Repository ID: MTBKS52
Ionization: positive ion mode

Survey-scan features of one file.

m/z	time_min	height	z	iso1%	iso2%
419.255	9.86	4.1e0	-	-	-
130.974	9.87	3.0e1	-	-	-
111.984	9.87	1.6e1	-	-	-
112.960	9.87	1.1e1	-	-	-
149.027	9.87	4.3e0	-	-	-
112.522	9.88	1.0e1	-	-	-
130.008	9.88	5.1e0	-	-	-
102.097	9.89	1.7e1	-	-	-
101.068	9.90	7.1e0	-	-	-
169.981	9.92	1.4e1	-	-	-
154.966	9.92	5.9e0	-	-	-
159.971	9.93	6.4e0	-	-	-
447.254	9.93	4.1e0	-	-	-
128.956	9.97	3.3e1	-	-	-
415.212	9.97	1.6e1	-	-	-
185.982	9.97	1.1e1	-	-	-
112.516	9.98	1.2e1	-	-	-
145.935	9.98	1.2e1	-	-	-
125.970	9.98	5.1e0	-	-	-
113.017	10.00	1.0e1	-	-	-
102.018	10.01	7.1e0	-	-	-
201.014	10.02	1.8e1	-	-	-
140.996	10.03	1.2e1	-	-	-
102.093	10.03	9.1e0	-	-	-
158.002	10.04	1.1e1	-	-	-
101.074	10.04	9.1e0	-	-	-
183.084	10.04	9.1e0	-	-	-
153.989	10.04	6.1e0	-	-	-
101.507	10.04	6.1e0	-	-	-
100.509	10.05	3.0e1	-	-	-
171.996	10.05	9.1e0	-	-	-
101.009	10.05	4.1e0	-	-	-
111.523	10.05	1.5e1	-	-	-
159.968	10.05	8.6e0	-	-	-
242.889	10.05	6.1e0	-	-	-
416.223	10.06	4.1e0	-	-	-
139.991	10.07	2.3e1	-	-	-
115.965	10.07	2.0e1	-	-	-
126.955	10.07	3.5e0	-	-	-
156.974	10.09	5.1e0	-	-	-
112.959	10.10	1.2e1	-	-	-
102.018	10.10	5.1e0	-	-	-
184.986	10.11	1.4e1	-	-	-
419.284	10.11	4.1e0	-	-	-
113.021	10.12	1.0e1	-	-	-
130.969	10.13	3.1e1	-	-	-
139.987	10.13	2.6e1	-	-	-
135.122	10.13	1.1e1	-	-	-
130.011	10.15	7.1e0	-	-	-
111.118	10.15	4.6e0	-	-	-
337.246	10.16	2.2e1	-	-	-
142.963	10.16	9.1e0	-	-	-
732.269	10.16	5.1e0	-	-	-
694.406	10.16	2.4e1	-	-	-
224.000	10.16	8.1e0	-	-	-
153.983	10.16	7.5e0	-	-	-
350.254	10.16	6.1e0	-	-	-
347.299	10.17	8.1e0	-	-	-
659.365	10.18	2.2e1	-	-	-
497.311	10.18	2.0e1	-	-	-
730.277	10.19	1.6e1	-	-	-
185.982	10.19	9.1e0	-	-	-
102.088	10.20	1.1e1	-	-	-
114.966	10.20	6.1e0	-	-	-
145.959	10.21	1.2e1	-	-	-
165.992	10.21	1.0e1	-	-	-
169.979	10.21	9.1e0	-	-	-
191.175	10.21	8.1e0	-	-	-
419.230	10.21	4.1e0	-	-	-
101.510	10.21	4.1e0	-	-	-
497.315	10.22	2.7e1	-	-	-
142.978	10.22	1.4e1	-	-	-
731.291	10.22	1.2e1	-	-	-
346.295	10.23	3.1e1	-	-	-
130.967	10.23	2.8e1	-	-	-
337.246	10.23	2.3e1	-	-	-
201.010	10.24	2.0e1	-	-	-
569.225	10.24	3.0e0	-	-	-
415.217	10.25	9.1e0	-	-	-
143.961	10.26	1.9e1	-	-	-
699.360	10.26	1.9e1	-	-	-
159.972	10.26	1.1e1	-	-	-
460.270	10.26	1.0e1	-	-	-
135.120	10.27	1.3e1	-	-	-
335.263	10.27	1.2e1	-	-	-
102.127	10.27	6.1e0	-	-	-
695.385	10.27	1.2e1	-	-	-
112.956	10.27	9.1e0	-	-	-
103.957	10.27	3.0e0	-	-	-
731.309	10.28	9.1e0	-	-	-
381.270	10.29	1.6e1	-	-	-
100.011	10.29	9.1e0	-	-	-
477.273	10.29	8.1e0	-	-	-
147.969	10.31	6.1e0	-	-	-
137.990	10.31	4.1e0	-	-	-
476.275	10.32	4.1e1	-	-	-
354.266	10.32	1.0e1	-	-	-
126.961	10.33	4.1e0	-	-	-
128.954	10.33	3.0e1	-	-	-
404.358	10.33	6.1e0	-	-	-
121.125	10.33	4.1e0	-	-	-
337.239	10.34	1.8e1	-	-	-
169.986	10.34	1.5e1	-	-	-
101.008	10.34	4.1e0	-	-	-
101.967	10.34	3.0e0	-	-	-
110.020	10.35	3.2e1	-	-	-
100.015	10.35	7.1e0	-	-	-
149.958	10.35	5.1e0	-	-	-
114.016	10.35	3.0e0	-	-	-
519.326	10.36	4.3e1	-	-	-
112.964	10.36	1.1e1	-	-	-
124.967	10.36	4.1e0	-	-	-
182.985	10.37	2.5e1	-	-	-
182.199	10.37	4.1e0	-	-	-
128.957	10.38	2.9e1	-	-	-
313.909	10.38	3.0e0	-	-	-
159.969	10.38	8.1e0	-	-	-
100.011	10.38	7.1e0	-	-	-
153.006	10.38	3.0e0	-	-	-
497.308	10.39	1.3e1	-	-	-
110.520	10.39	6.1e0	-	-	-
142.999	10.39	6.1e0	-	-	-
660.384	10.39	5.1e0	-	-	-
139.994	10.40	2.2e1	-	-	-
201.009	10.40	1.5e1	-	-	-
117.964	10.40	1.0e1	-	-	-
115.968	10.41	2.4e1	-	-	-
158.001	10.42	9.1e0	-	-	-
766.306	10.42	3.0e0	-	-	-
107.071	10.43	4.1e0	-	-	-
140.953	10.43	4.1e0	-	-	-
730.294	10.44	2.7e1	-	-	-
182.990	10.44	2.4e1	-	-	-
733.295	10.44	5.1e0	-	-	-
135.116	10.44	4.1e0	-	-	-
694.396	10.45	3.8e1	-	-	-
519.335	10.45	3.1e1	-	-	-
367.150	10.45	1.7e1	-	-	-
184.987	10.45	1.6e1	-	-	-
110.517	10.45	4.1e0	-	-	-
699.366	10.46	3.5e1	-	-	-
101.074	10.46	1.0e1	-	-	-
125.968	10.46	6.4e0	-	-	-
159.965	10.46	6.1e0	-	-	-
700.353	10.47	1.3e1	-	-	-
114.975	10.47	8.1e0	-	-	-
577.267	10.48	4.1e0	-	-	-
261.223	10.49	1.3e1	-	-	-
705.310	10.49	6.1e0	-	-	-
732.259	10.49	5.2e0	-	-	-
223.986	10.49	1.1e1	-	-	-
112.962	10.49	8.9e0	-	-	-
695.393	10.50	1.5e1	-	-	-
432.241	10.50	4.1e0	-	-	-
126.958	10.50	4.1e0	-	-	-
477.277	10.51	2.6e1	-	-	-
156.990	10.51	8.1e0	-	-	-
186.982	10.54	1.5e1	-	-	-
381.260	10.54	1.1e1	-	-	-
139.995	10.55	2.5e1	-	-	-
185.986	10.55	9.1e0	-	-	-
102.025	10.55	4.1e0	-	-	-
469.294	10.55	3.0e0	-	-	-
117.952	10.56	9.1e0	-	-	-
115.965	10.57	2.0e1	-	-	-
201.018	10.57	1.6e1	-	-	-
113.017	10.57	1.5e1	-	-	-
618.251	10.57	6.1e0	-	-	-
521.282	10.57	4.1e0	-	-	-
101.071	10.58	1.2e1	-	-	-
186.955	10.59	1.8e1	-	-	-
595.283	10.60	6.1e0	-	-	-
107.072	10.60	5.1e0	-	-	-
102.508	10.60	4.1e0	-	-	-
110.521	10.60	5.1e0	-	-	-
129.948	10.61	5.1e0	-	-	-
169.982	10.62	1.2e1	-	-	-
112.518	10.62	1.2e1	-	-	-
100.015	10.62	6.1e0	-	-	-
159.970	10.63	1.2e1	-	-	-
112.960	10.63	8.1e0	-	-	-
102.128	10.63	4.1e0	-	-	-
695.426	10.65	8.1e0	-	-	-
130.965	10.66	1.8e1	-	-	-
140.958	10.66	6.1e0	-	-	-
130.010	10.67	6.1e0	-	-	-
128.956	10.70	2.9e1	-	-	-
155.001	10.71	2.3e1	-	-	-
113.017	10.71	1.4e1	-	-	-
699.340	10.71	1.2e1	-	-	-
143.962	10.71	2.0e1	-	-	-
165.981	10.71	7.5e0	-	-	-
153.976	10.71	6.1e0	-	-	-
143.967	10.73	2.0e1	-	-	-
111.982	10.74	1.3e1	-	-	-
353.277	10.75	2.9e1	-	-	-
130.971	10.75	2.4e1	-	-	-
125.964	10.75	6.1e0	-	-	-
156.988	10.76	6.1e0	-	-	-
353.268	10.76	4.2e1	-	-	-
139.992	10.77	3.3e1	-	-	-
477.277	10.77	8.1e0	-	-	-
114.975	10.79	6.1e0	-	-	-
101.504	10.79	4.1e0	-	-	-
144.986	10.80	8.5e0	-	-	-
278.219	10.81	1.4e1	-	-	-
100.011	10.81	1.3e1	-	-	-
147.952	10.82	4.1e0	-	-	-
145.953	10.82	1.0e1	-	-	-
101.510	10.82	7.1e0	-	-	-
452.242	10.82	6.1e0	-	-	-
102.125	10.83	6.3e0	-	-	-
110.020	10.84	4.2e1	-	-	-
143.962	10.84	2.1e1	-	-	-
595.291	10.84	3.0e0	-	-	-
112.520	10.85	1.3e1	-	-	-
163.994	10.85	7.1e0	-	-	-
128.956	10.87	2.7e1	-	-	-
102.098	10.87	1.7e1	-	-	-
117.961	10.87	1.5e1	-	-	-
115.963	10.88	1.6e1	-	-	-
159.976	10.88	8.1e0	-	-	-
158.008	10.88	5.1e0	-	-	-
278.228	10.89	1.6e1	-	-	-
145.960	10.90	1.2e1	-	-	-
366.374	10.90	1.1e1	-	-	-
102.035	10.90	5.1e0	-	-	-
186.965	10.92	2.0e1	-	-	-
149.956	10.93	6.1e0	-	-	-
138.969	10.93	5.1e0	-	-	-
182.982	10.93	2.7e1	-	-	-
158.003	10.93	1.5e1	-	-	-
201.017	10.94	1.6e1	-	-	-
469.124	10.94	4.1e0	-	-	-
115.968	10.95	2.8e1	-	-	-
112.962	10.95	8.1e0	-	-	-
154.000	10.95	3.0e0	-	-	-
102.129	10.96	4.9e0	-	-	-
117.978	10.96	3.0e0	-	-	-
172.981	10.97	6.1e0	-	-	-
124.959	10.97	4.1e0	-	-	-
130.966	10.98	1.7e1	-	-	-
577.276	10.98	7.1e0	-	-	-
145.929	10.98	6.1e0	-	-	-
156.009	10.98	3.0e0	-	-	-
139.993	10.98	2.1e1	-	-	-
469.232	10.98	1.1e1	-	-	-
109.520	10.98	5.1e0	-	-	-
487.241	10.99	2.0e1	-	-	-
241.885	10.99	1.3e1	-	-	-
100.017	10.99	1.1e1	-	-	-
506.270	10.99	9.1e0	-	-	-
125.965	10.99	4.1e0	-	-	-
163.987	10.99	3.0e0	-	-	-
102.507	11.00	4.1e0	-	-	-
102.095	11.01	1.4e1	-	-	-
366.374	11.01	1.1e1	-	-	-
505.251	11.02	3.0e1	-	-	-
149.023	11.03	5.1e0	-	-	-
469.136	11.04	6.1e0	-	-	-
113.016	11.05	1.4e1	-	-	-
183.984	11.06	5.1e0	-	-	-
112.519	11.07	1.5e1	-	-	-
100.010	11.07	1.0e1	-	-	-
137.987	11.07	4.8e0	-	-	-
506.243	11.09	7.1e0	-	-	-
144.981	11.11	7.1e0	-	-	-
243.894	11.12	8.1e0	-	-	-
102.132	11.12	6.1e0	-	-	-
559.173	11.12	6.1e0	-	-	-
163.993	11.12	4.1e0	-	-	-
111.985	11.14	1.4e1	-	-	-
635.197	11.14	1.0e1	-	-	-
542.330	11.15	7.1e0	-	-	-
101.072	11.15	1.0e1	-	-	-
633.200	11.16	2.0e1	-	-	-
337.271	11.16	1.1e1	-	-	-
112.960	11.16	9.1e0	-	-	-
158.003	11.16	9.1e0	-	-	-
579.280	11.17	3.8e1	-	-	-
201.014	11.17	1.6e1	-	-	-
137.964	11.17	4.1e0	-	-	-
527.245	11.18	7.1e0	-	-	-
110.022	11.19	2.7e1	-	-	-
117.963	11.19	9.1e0	-	-	-
102.507	11.19	4.1e0	-	-	-
619.243	11.20	6.6e0	-	-	-
142.986	11.20	6.1e0	-	-	-
128.954	11.20	2.6e1	-	-	-
115.966	11.20	1.8e1	-	-	-
632.224	11.20	8.1e0	-	-	-
130.013	11.20	7.1e0	-	-	-
114.963	11.21	4.1e0	-	-	-
184.984	11.22	2.9e1	-	-	-
109.021	11.22	4.1e0	-	-	-
114.015	11.22	4.1e0	-	-	-
100.510	11.23	3.3e1	-	-	-
143.960	11.23	2.6e1	-	-	-
130.966	11.23	2.4e1	-	-	-
186.964	11.23	2.1e1	-	-	-
113.016	11.24	1.7e1	-	-	-
140.992	11.24	1.6e1	-	-	-
154.996	11.24	1.6e1	-	-	-
497.305	11.25	1.2e1	-	-	-
223.991	11.25	1.0e1	-	-	-
149.958	11.25	6.1e0	-	-	-
596.296	11.26	5.1e0	-	-	-
412.220	11.27	6.9e0	-	-	-
201.009	11.28	1.7e1	-	-	-
153.991	11.28	5.1e0	-	-	-
130.968	11.29	2.0e1	-	-	-
245.876	11.29	5.1e0	-	-	-
469.233	11.30	4.3e1	-	-	-
139.989	11.30	3.1e1	-	-	-
241.886	11.30	1.2e1	-	-	-
559.169	11.30	1.0e1	-	-	-
100.513	11.31	2.5e1	-	-	-
337.283	11.31	1.8e1	-	-	-
537.296	11.32	8.0e0	-	-	-
109.020	11.33	5.1e0	-	-	-
139.992	11.34	3.0e1	-	-	-
140.995	11.35	1.5e1	-	-	-
634.202	11.35	4.1e0	-	-	-
128.957	11.36	2.4e1	-	-	-
523.282	11.36	1.2e1	-	-	-
508.272	11.36	6.1e0	-	-	-
291.196	11.36	5.1e0	-	-	-
113.966	11.37	3.7e1	-	-	-
507.280	11.37	2.2e1	-	-	-
443.174	11.37	4.9e0	-	-	-
452.241	11.37	1.6e1	-	-	-
112.518	11.37	1.2e1	-	-	-
100.009	11.37	9.1e0	-	-	-
125.972	11.37	6.6e0	-	-	-
102.033	11.37	6.1e0	-	-	-
155.003	11.38	2.0e1	-	-	-
223.992	11.38	5.8e0	-	-	-
115.969	11.39	2.5e1	-	-	-
338.280	11.39	6.4e0	-	-	-
412.211	11.40	1.1e1	-	-	-
101.506	11.40	5.1e0	-	-	-
158.964	11.41	3.7e1	-	-	-
110.022	11.42	2.5e1	-	-	-
102.509	11.42	5.8e0	-	-	-
112.522	11.42	1.2e1	-	-	-
289.625	11.42	4.1e0	-	-	-
633.201	11.44	1.2e1	-	-	-
110.523	11.44	5.1e0	-	-	-
579.280	11.45	3.7e1	-	-	-
110.018	11.45	3.3e1	-	-	-
537.304	11.45	2.1e1	-	-	-
569.228	11.45	6.1e0	-	-	-
537.291	11.46	1.9e1	-	-	-
102.096	11.46	1.0e1	-	-	-
101.971	11.46	4.6e0	-	-	-
126.964	11.46	4.1e0	-	-	-
110.022	11.47	3.2e1	-	-	-
479.290	11.47	2.9e1	-	-	-
114.966	11.47	5.1e0	-	-	-
559.167	11.48	7.1e0	-	-	-
130.018	11.48	5.3e0	-	-	-
139.994	11.49	3.5e1	-	-	-
111.979	11.49	1.1e1	-	-	-
100.017	11.49	1.0e1	-	-	-
501.289	11.49	3.0e0	-	-	-
140.998	11.50	2.0e1	-	-	-
128.954	11.50	1.7e1	-	-	-
137.964	11.50	6.2e0	-	-	-
617.248	11.50	5.1e0	-	-	-
156.992	11.51	8.8e0	-	-	-
102.130	11.51	5.1e0	-	-	-
288.640	11.52	7.1e0	-	-	-
527.244	11.52	6.6e0	-	-	-
102.510	11.53	4.1e0	-	-	-
113.965	11.53	4.1e1	-	-	-
101.076	11.53	9.1e0	-	-	-
184.987	11.54	2.3e1	-	-	-
163.992	11.55	4.1e0	-	-	-
487.241	11.56	3.8e1	-	-	-
112.523	11.56	1.4e1	-	-	-
101.069	11.56	6.2e0	-	-	-
115.967	11.58	2.8e1	-	-	-
140.999	11.58	2.0e1	-	-	-
184.993	11.59	2.4e1	-	-	-
417.240	11.59	4.1e0	-	-	-
167.994	11.59	4.1e0	-	-	-
110.523	11.60	6.1e0	-	-	-
130.967	11.61	1.3e1	-	-	-
537.298	11.61	9.1e0	-	-	-
185.981	11.61	5.1e0	-	-	-
102.093	11.62	1.4e1	-	-	-
366.374	11.62	1.3e1	-	-	-
353.279	11.63	2.6e1	-	-	-
527.230	11.63	1.2e1	-	-	-
138.974	11.63	1.0e1	-	-	-
114.971	11.63	6.1e0	-	-	-
184.989	11.64	2.8e1	-	-	-
279.239	11.64	2.4e1	-	-	-
112.518	11.65	1.3e1	-	-	-
261.215	11.66	9.1e0	-	-	-
